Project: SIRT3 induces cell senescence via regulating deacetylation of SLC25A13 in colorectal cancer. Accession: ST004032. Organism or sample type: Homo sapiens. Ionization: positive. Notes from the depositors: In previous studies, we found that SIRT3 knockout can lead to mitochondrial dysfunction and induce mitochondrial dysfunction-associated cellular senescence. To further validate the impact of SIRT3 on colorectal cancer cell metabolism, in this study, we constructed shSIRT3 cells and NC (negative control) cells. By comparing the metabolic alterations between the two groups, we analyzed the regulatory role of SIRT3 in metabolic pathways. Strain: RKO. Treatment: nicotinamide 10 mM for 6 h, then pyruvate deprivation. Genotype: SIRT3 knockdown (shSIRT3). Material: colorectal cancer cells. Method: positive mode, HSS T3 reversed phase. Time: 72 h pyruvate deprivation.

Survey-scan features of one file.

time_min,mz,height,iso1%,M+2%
8.78,303.1720,3.4e5,-,-
8.78,779.8785,3.0e5,-,-
8.80,167.0331,2.5e6,10,-
8.80,206.0472,1.1e6,-,-
8.80,110.5215,5.9e5,-,-
8.80,439.0990,5.3e5,-,-
8.80,86.0061,4.3e5,-,-
8.80,857.1641,3.1e5,-,-
8.80,705.3855,2.8e5,-,-
8.80,105.0334,2.6e5,-,-
8.81,186.1479,3.6e5,-,-
8.81,650.9715,3.3e5,-,-
8.81,169.0851,3.3e5,-,-
8.81,650.8942,3.1e5,-,-
8.83,242.0646,1.0e6,-,-
8.83,228.0854,5.7e5,-,-
8.83,286.0905,3.7e5,-,-
8.83,651.1260,2.7e5,-,-
8.85,321.5968,3.3e6,28,-
8.85,224.0729,4.4e5,-,-
8.85,160.0419,3.1e5,-,-
8.85,642.1857,2.8e5,-,-
8.86,156.0647,1.4e6,-,-
8.86,263.0835,9.1e5,-,-
8.86,259.0733,4.4e5,-,-
8.86,278.1406,4.3e5,-,-
8.86,270.0392,4.3e5,-,-
8.86,219.0177,3.7e5,-,-
8.88,248.0575,2.7e6,-,-
8.88,102.0338,1.2e6,-,-
8.88,420.0392,8.1e5,-,-
8.88,319.0941,5.9e5,-,-
8.88,241.2024,5.9e5,-,-
8.88,272.1301,4.8e5,-,-
8.88,769.3283,3.5e5,-,-
8.88,183.1007,3.0e5,-,-
8.89,779.4238,5.7e5,-,-
8.89,291.1145,4.3e5,-,-
8.89,278.1008,2.8e5,-,-
8.91,128.1065,6.7e5,-,-
8.91,351.1894,6.3e5,-,-
8.93,220.0627,3.9e5,-,-
8.94,420.5409,3.9e5,-,-
8.94,651.0483,3.0e5,-,-
8.96,116.1067,7.4e5,-,-
8.96,284.0547,6.7e5,-,-
8.96,261.0348,6.3e5,-,-
8.99,120.0553,5.3e5,-,-
8.99,436.2087,3.4e5,-,-
8.99,281.1133,3.2e5,-,-
9.01,194.0803,3.7e6,11,-
9.01,174.1117,1.2e6,-,-
9.02,449.1500,3.2e6,-,-
9.02,233.0761,1.7e6,-,-
9.02,779.6962,4.6e5,-,-
9.02,465.1450,3.5e5,-,-
9.02,202.1064,2.8e5,-,-
9.04,472.1727,1.1e6,-,-
9.04,110.5216,6.1e5,-,-
9.04,204.1221,3.4e5,-,-
9.06,228.1220,3.9e6,12,-
9.06,182.1168,1.0e6,-,-
9.06,157.0852,3.1e5,-,-
9.07,169.9765,4.2e6,-,-
9.07,204.1044,7.0e5,-,-
9.07,200.1272,6.0e5,-,-
9.07,262.0731,5.4e5,-,-
9.09,186.1116,1.2e6,-,-
9.09,277.0669,8.2e5,-,-
9.09,174.1845,6.1e5,-,-
9.09,704.9676,3.6e5,-,-
9.10,287.2136,4.0e6,16,-
9.10,317.1877,1.2e6,-,-
9.10,462.1882,6.7e5,28,-
9.10,130.1586,3.5e5,-,-
9.14,210.0751,9.5e5,-,-
9.15,242.0335,1.4e6,9,-
9.15,234.2052,1.0e6,-,-
9.15,220.0627,5.9e5,-,-
9.15,172.1324,5.1e5,-,-
9.15,245.1370,3.0e5,-,-
9.15,197.9916,2.9e5,-,-
9.15,365.1188,2.6e5,-,-
9.17,212.0906,7.2e5,-,-
9.18,262.1060,8.3e5,-,-
9.18,714.4711,3.0e5,-,-
9.20,123.0437,7.5e5,-,-
9.20,122.5468,3.5e5,-,-
9.20,385.1733,3.2e5,-,-
9.22,227.1530,1.2e6,-,-
9.22,208.0958,1.1e6,-,-
9.22,187.0956,2.7e5,-,-
9.23,299.1473,1.0e6,-,-
9.23,321.1291,6.7e5,-,-
9.23,135.0798,6.1e5,-,-
9.23,256.0801,5.7e5,-,-
9.23,251.1840,4.8e5,-,-
9.23,344.2049,4.3e5,-,-
9.23,857.5646,3.6e5,-,-
9.23,155.9928,3.2e5,-,-
